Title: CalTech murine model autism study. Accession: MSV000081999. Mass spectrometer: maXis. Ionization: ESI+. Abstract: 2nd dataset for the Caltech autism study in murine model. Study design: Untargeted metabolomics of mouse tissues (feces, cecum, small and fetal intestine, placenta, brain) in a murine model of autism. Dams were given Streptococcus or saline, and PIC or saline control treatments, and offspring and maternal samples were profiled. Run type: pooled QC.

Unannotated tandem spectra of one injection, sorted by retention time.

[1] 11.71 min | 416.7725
80.948 / 1.00; 82.946 / 0.09; 107.964 / 0.09; 184.887 / 0.12; 190.891 / 0.35; 199.040 / 0.12; 216.918 / 0.09; 226.954 / 0.09; 238.043 / 0.12; 242.845 / 0.24; 258.980 / 0.09; 268.336 / 0.15; 310.835 / 0.11; 359.140 / 0.11

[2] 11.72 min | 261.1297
80.949 / 0.17; 123.081 / 0.08; 156.949 / 0.05; 174.022 / 0.08; 177.998 / 0.07; 219.139 / 0.07; 227.061 / 0.04; 233.897 / 0.08; 253.906 / 0.03; 261.131 / 1.00

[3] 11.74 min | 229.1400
107.967 / 0.05; 130.090 / 0.05; 131.060 / 0.03; 150.932 / 0.07; 160.912 / 0.06; 181.981 / 0.03; 184.890 / 0.08; 206.987 / 0.04; 211.128 / 0.08; 229.141 / 1.00

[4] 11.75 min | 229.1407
102.089 / 0.05; 149.072 / 0.08; 158.967 / 0.04; 163.965 / 0.04; 165.962 / 0.05; 172.070 / 0.04; 181.971 / 0.10; 184.891 / 0.09; 186.981 / 0.05; 211.126 / 0.02; 229.140 / 1.00

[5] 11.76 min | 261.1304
90.975 / 0.17; 194.011 / 0.12; 215.894 / 0.07; 218.136 / 0.10; 220.100 / 0.05; 259.149 / 0.06; 261.129 / 1.00

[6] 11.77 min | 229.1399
119.977 / 0.08; 126.062 / 0.04; 148.090 / 0.05; 158.957 / 0.04; 163.125 / 0.04; 164.969 / 0.05; 176.021 / 0.03; 184.890 / 0.16; 186.983 / 0.07; 189.090 / 0.03; 189.116 / 0.05; 198.131 / 0.04; 213.109 / 0.04; 229.141 / 1.00

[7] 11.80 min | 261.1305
80.947 / 0.12; 150.021 / 0.06; 162.107 / 0.18; 212.879 / 0.10; 220.864 / 0.07; 242.072 / 0.09; 246.896 / 0.07; 261.130 / 1.00

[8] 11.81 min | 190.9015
104.996 / 0.61; 107.062 / 0.44; 108.077 / 0.56; 123.094 / 1.00; 148.927 / 0.32

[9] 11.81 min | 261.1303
80.941 / 0.17; 134.017 / 0.09; 194.074 / 0.10; 217.085 / 0.09; 218.867 / 0.11; 220.141 / 0.08; 220.856 / 0.11; 220.906 / 0.14; 230.037 / 0.09; 244.215 / 0.10; 251.916 / 0.14; 252.899 / 0.10; 259.137 / 0.13; 261.128 / 1.00

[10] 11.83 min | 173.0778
116.955 / 0.06; 130.059 / 0.15; 131.071 / 0.14; 171.089 / 0.06; 173.077 / 1.00

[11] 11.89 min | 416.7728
80.947 / 1.00; 140.069 / 0.10; 190.896 / 0.16; 206.915 / 0.09; 249.860 / 0.12; 252.879 / 0.09; 265.878 / 0.08; 266.879 / 0.13; 268.870 / 0.08; 284.819 / 0.08; 311.052 / 0.11; 363.995 / 0.09; 414.301 / 0.14; 414.751 / 0.11

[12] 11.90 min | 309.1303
80.947 / 0.23; 82.944 / 0.37; 105.097 / 0.07; 138.910 / 0.07; 140.074 / 0.08; 184.885 / 0.17; 223.940 / 0.07; 252.054 / 0.08; 307.192 / 0.05; 309.129 / 1.00

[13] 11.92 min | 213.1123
84.045 / 0.08; 196.108 / 0.07; 197.072 / 0.06; 213.110 / 1.00

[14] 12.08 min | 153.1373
112.018 / 0.11; 133.930 / 0.09; 153.136 / 1.00

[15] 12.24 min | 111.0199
88.006 / 0.65; 91.009 / 0.30; 92.999 / 0.38; 96.986 / 0.33; 97.009 / 0.90; 100.010 / 0.47; 106.014 / 1.00; 109.018 / 0.26

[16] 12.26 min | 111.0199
87.991 / 0.32; 88.004 / 0.36; 89.001 / 0.83; 97.009 / 1.00; 102.958 / 0.22; 106.014 / 0.27; 108.863 / 0.20; 109.020 / 0.33

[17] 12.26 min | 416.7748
80.948 / 1.00; 82.945 / 0.36; 89.887 / 0.09; 130.021 / 0.12; 173.081 / 0.14; 174.931 / 0.12; 184.884 / 0.12; 242.853 / 0.12; 249.865 / 0.09; 255.848 / 0.10; 355.078 / 0.10; 366.172 / 0.10; 374.986 / 0.09; 415.261 / 0.13

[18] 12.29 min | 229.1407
80.950 / 0.02; 90.971 / 0.03; 119.968 / 0.02; 142.995 / 0.05; 159.945 / 0.03; 163.961 / 0.02; 171.060 / 0.02; 171.090 / 0.03; 181.974 / 0.03; 186.990 / 0.03; 187.954 / 0.02; 188.970 / 0.03; 205.985 / 0.03; 229.139 / 1.00

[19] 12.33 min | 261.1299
80.946 / 0.16; 149.056 / 0.05; 151.084 / 0.06; 154.966 / 0.06; 174.051 / 0.06; 174.939 / 0.07; 177.069 / 0.06; 220.862 / 0.04; 222.975 / 0.09; 256.887 / 0.05; 261.130 / 1.00

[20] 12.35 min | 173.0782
130.061 / 0.13; 143.129 / 0.04; 173.078 / 1.00

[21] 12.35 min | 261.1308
80.947 / 0.20; 111.040 / 0.09; 196.937 / 0.05; 202.898 / 0.06; 204.107 / 0.08; 215.896 / 0.10; 216.985 / 0.10; 218.957 / 0.09; 219.946 / 0.04; 220.867 / 0.07; 245.069 / 0.12; 256.896 / 0.13; 259.120 / 0.10; 261.129 / 1.00

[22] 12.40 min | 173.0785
116.050 / 0.04; 130.062 / 0.08; 151.005 / 0.05; 173.078 / 1.00

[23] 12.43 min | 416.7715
80.947 / 1.00; 82.941 / 0.17; 119.130 / 0.12; 184.890 / 0.10; 186.889 / 0.10; 190.903 / 0.11; 191.902 / 0.10; 217.082 / 0.08; 218.919 / 0.08; 242.850 / 0.09; 300.897 / 0.09; 314.986 / 0.08; 414.278 / 0.18; 414.330 / 0.10

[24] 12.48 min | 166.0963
97.958 / 0.09; 101.076 / 0.08; 105.994 / 0.14; 124.084 / 0.81; 125.074 / 0.17; 125.102 / 0.11; 137.043 / 0.07; 148.057 / 0.07; 149.080 / 0.19; 166.100 / 1.00

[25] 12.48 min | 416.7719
80.947 / 1.00; 82.944 / 0.09; 90.978 / 0.09; 107.960 / 0.11; 184.893 / 0.17; 190.902 / 0.20; 246.922 / 0.10; 247.101 / 0.10; 286.991 / 0.14; 310.833 / 0.09; 344.737 / 0.15; 374.156 / 0.11; 401.323 / 0.09; 414.242 / 0.11

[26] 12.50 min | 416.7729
80.948 / 1.00; 117.954 / 0.09; 148.933 / 0.12; 168.045 / 0.15; 187.894 / 0.09; 190.902 / 0.36; 227.058 / 0.11; 241.055 / 0.12; 323.962 / 0.09; 361.268 / 0.08; 403.216 / 0.08; 414.320 / 0.09; 414.338 / 0.13; 415.052 / 0.11

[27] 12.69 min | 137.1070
80.949 / 0.10; 81.008 / 0.03; 94.888 / 0.08; 110.060 / 0.07; 116.985 / 0.05; 137.109 / 1.00

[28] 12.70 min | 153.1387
110.074 / 0.06; 153.138 / 1.00

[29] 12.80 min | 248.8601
80.948 / 0.45; 107.967 / 0.08; 123.094 / 0.11; 124.086 / 1.00; 130.970 / 0.05; 164.085 / 0.08; 178.089 / 0.08; 193.989 / 0.11; 203.152 / 0.11; 230.146 / 0.11; 231.995 / 0.08; 247.171 / 0.12; 247.221 / 0.07

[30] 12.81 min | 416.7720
80.947 / 1.00; 81.070 / 0.11; 106.967 / 0.10; 135.003 / 0.09; 162.998 / 0.09; 190.903 / 0.09; 203.065 / 0.08; 233.079 / 0.09; 247.889 / 0.15; 258.890 / 0.09; 259.065 / 0.11; 285.764 / 0.08; 292.776 / 0.12; 365.984 / 0.11

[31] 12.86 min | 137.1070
76.931 / 0.14; 80.940 / 0.15; 97.073 / 0.09; 137.106 / 1.00

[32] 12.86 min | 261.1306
90.975 / 0.22; 119.087 / 0.08; 147.080 / 0.05; 176.106 / 0.04; 191.103 / 0.06; 191.974 / 0.07; 194.010 / 0.08; 206.900 / 0.05; 221.135 / 0.08; 228.055 / 0.03; 259.209 / 0.07; 261.133 / 1.00

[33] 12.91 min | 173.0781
130.060 / 0.12; 132.982 / 0.05; 133.929 / 0.02; 173.078 / 1.00

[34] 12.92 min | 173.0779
172.074 / 0.18; 173.040 / 0.08; 173.078 / 1.00; 173.164 / 0.10

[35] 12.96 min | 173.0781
113.070 / 0.06; 130.060 / 0.20; 158.060 / 0.05; 173.077 / 1.00

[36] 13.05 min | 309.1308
80.947 / 0.38; 138.905 / 0.08; 140.904 / 0.23; 142.018 / 0.08; 184.892 / 0.07; 193.082 / 0.08; 202.050 / 0.05; 221.233 / 0.08; 226.948 / 0.06; 252.878 / 0.09; 257.262 / 0.11; 309.129 / 1.00

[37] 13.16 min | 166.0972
115.964 / 0.09; 121.971 / 0.11; 124.085 / 0.49; 125.091 / 0.07; 148.089 / 0.11; 150.061 / 0.09; 166.101 / 1.00

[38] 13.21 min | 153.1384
152.082 / 0.04; 152.117 / 0.24; 153.022 / 0.03; 153.075 / 0.04; 153.109 / 0.12; 153.138 / 1.00

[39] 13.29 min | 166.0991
95.082 / 0.07; 101.023 / 0.10; 120.981 / 0.07; 124.085 / 0.77; 125.075 / 0.20; 138.086 / 0.08; 148.085 / 0.12; 149.022 / 0.15; 149.082 / 0.06; 166.098 / 1.00

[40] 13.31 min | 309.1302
80.937 / 0.12; 82.944 / 0.09; 137.019 / 0.08; 184.891 / 0.10; 218.905 / 0.09; 234.890 / 0.10; 242.067 / 0.09; 249.103 / 0.12; 253.884 / 0.14; 266.054 / 0.09; 266.130 / 0.12; 288.103 / 0.09; 307.167 / 0.20; 309.130 / 1.00

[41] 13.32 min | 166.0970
80.946 / 0.18; 82.943 / 0.05; 108.005 / 0.11; 108.043 / 0.07; 115.964 / 0.08; 123.070 / 0.11; 123.088 / 0.17; 124.087 / 0.08; 124.101 / 0.11; 125.081 / 0.07; 125.107 / 0.08; 149.079 / 0.11; 154.982 / 0.11; 166.099 / 1.00

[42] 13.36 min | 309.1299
80.947 / 0.26; 82.945 / 0.20; 90.976 / 0.19; 106.948 / 0.06; 184.886 / 0.05; 192.000 / 0.06; 197.013 / 0.13; 212.038 / 0.05; 240.895 / 0.10; 265.151 / 0.10; 268.996 / 0.04; 307.146 / 0.09; 307.192 / 0.05; 309.130 / 1.00

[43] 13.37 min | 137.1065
80.938 / 0.06; 137.109 / 1.00

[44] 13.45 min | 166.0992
81.071 / 0.07; 103.007 / 0.06; 109.067 / 0.06; 124.086 / 0.34; 125.088 / 0.13; 147.095 / 0.07; 148.072 / 0.05; 149.071 / 0.05; 150.052 / 0.08; 166.096 / 1.00

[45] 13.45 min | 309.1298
80.948 / 0.15; 82.945 / 0.17; 90.975 / 0.17; 101.070 / 0.10; 137.118 / 0.12; 140.841 / 0.09; 140.904 / 0.17; 140.976 / 0.11; 142.900 / 0.13; 242.907 / 0.12; 260.295 / 0.22; 307.149 / 0.13; 307.198 / 0.18; 309.126 / 1.00

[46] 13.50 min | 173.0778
113.102 / 0.05; 130.058 / 0.10; 132.985 / 0.05; 173.079 / 1.00

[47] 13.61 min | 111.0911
97.009 / 0.33; 100.013 / 0.13; 100.947 / 0.11; 106.015 / 0.18; 111.090 / 1.00

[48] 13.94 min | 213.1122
172.114 / 0.15; 213.113 / 1.00

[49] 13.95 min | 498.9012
90.975 / 0.09; 107.967 / 0.16; 135.005 / 0.08; 147.011 / 0.10; 150.936 / 0.08; 226.953 / 1.00; 302.859 / 0.08; 305.133 / 0.09; 308.888 / 0.08; 360.930 / 0.09; 362.932 / 0.16; 382.873 / 0.11; 438.910 / 0.08; 453.281 / 0.10

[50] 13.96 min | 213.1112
127.123 / 0.07; 128.081 / 0.05; 145.076 / 0.15; 153.165 / 0.11; 179.094 / 0.06; 213.110 / 1.00

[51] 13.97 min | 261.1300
82.944 / 0.05; 90.977 / 0.05; 123.042 / 0.03; 124.085 / 0.04; 132.980 / 0.05; 134.018 / 0.05; 152.992 / 0.05; 184.895 / 0.03; 192.067 / 0.04; 194.010 / 0.05; 221.755 / 0.10; 230.875 / 0.05; 246.887 / 0.03; 261.131 / 1.00

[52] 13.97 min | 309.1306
80.947 / 0.11; 82.945 / 0.33; 135.002 / 0.17; 142.996 / 0.08; 175.954 / 0.09; 184.886 / 0.11; 190.018 / 0.17; 190.947 / 0.07; 228.871 / 0.09; 241.041 / 0.07; 242.918 / 0.07; 275.094 / 0.09; 290.977 / 0.08; 309.129 / 1.00

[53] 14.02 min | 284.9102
80.947 / 0.28; 90.977 / 0.51; 163.145 / 0.14; 171.089 / 0.12; 182.097 / 0.12; 215.889 / 0.13; 216.920 / 1.00; 218.921 / 0.46; 224.103 / 0.15; 233.900 / 0.22; 261.894 / 0.28; 283.165 / 0.18; 283.225 / 0.17; 283.304 / 0.13

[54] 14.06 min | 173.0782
130.064 / 0.12; 173.080 / 1.00

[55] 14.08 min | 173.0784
130.062 / 0.27; 131.060 / 0.23; 173.078 / 1.00

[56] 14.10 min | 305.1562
80.948 / 0.33; 87.981 / 0.23; 91.051 / 0.35; 104.008 / 0.23; 138.904 / 0.65; 156.039 / 0.28; 168.041 / 0.70; 190.008 / 0.25; 212.237 / 1.00; 218.919 / 0.36; 244.066 / 0.24; 247.186 / 0.23; 258.011 / 0.32; 303.178 / 0.24

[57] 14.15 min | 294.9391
90.955 / 0.08; 90.976 / 0.16; 133.070 / 0.06; 158.964 / 0.58; 159.961 / 0.07; 161.021 / 0.10; 182.899 / 0.10; 186.046 / 0.09; 199.114 / 0.07; 204.968 / 0.10; 226.952 / 1.00; 238.954 / 0.07; 252.878 / 0.07; 294.939 / 0.06

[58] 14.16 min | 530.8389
90.977 / 0.25; 132.989 / 0.21; 158.964 / 0.52; 196.872 / 0.13; 208.884 / 0.11; 218.917 / 0.12; 222.957 / 0.15; 226.952 / 1.00; 253.839 / 0.17; 272.987 / 0.18; 357.195 / 0.13; 381.783 / 0.12; 395.981 / 0.12; 399.231 / 0.14

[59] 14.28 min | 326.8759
90.975 / 0.70; 134.998 / 0.09; 158.964 / 1.00; 159.963 / 0.12; 212.883 / 0.07; 228.890 / 0.11; 247.124 / 0.09; 258.888 / 0.10; 261.903 / 0.20; 270.112 / 0.08; 279.903 / 0.12; 283.138 / 0.07; 286.988 / 0.07; 325.274 / 0.11

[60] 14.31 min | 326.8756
90.977 / 0.57; 156.943 / 0.12; 158.964 / 1.00; 190.900 / 0.09; 192.873 / 0.09; 216.919 / 0.09; 218.923 / 0.14; 256.958 / 0.12; 260.948 / 0.12; 261.892 / 0.09; 279.898 / 0.14; 280.897 / 0.13; 281.904 / 0.08; 286.843 / 0.08
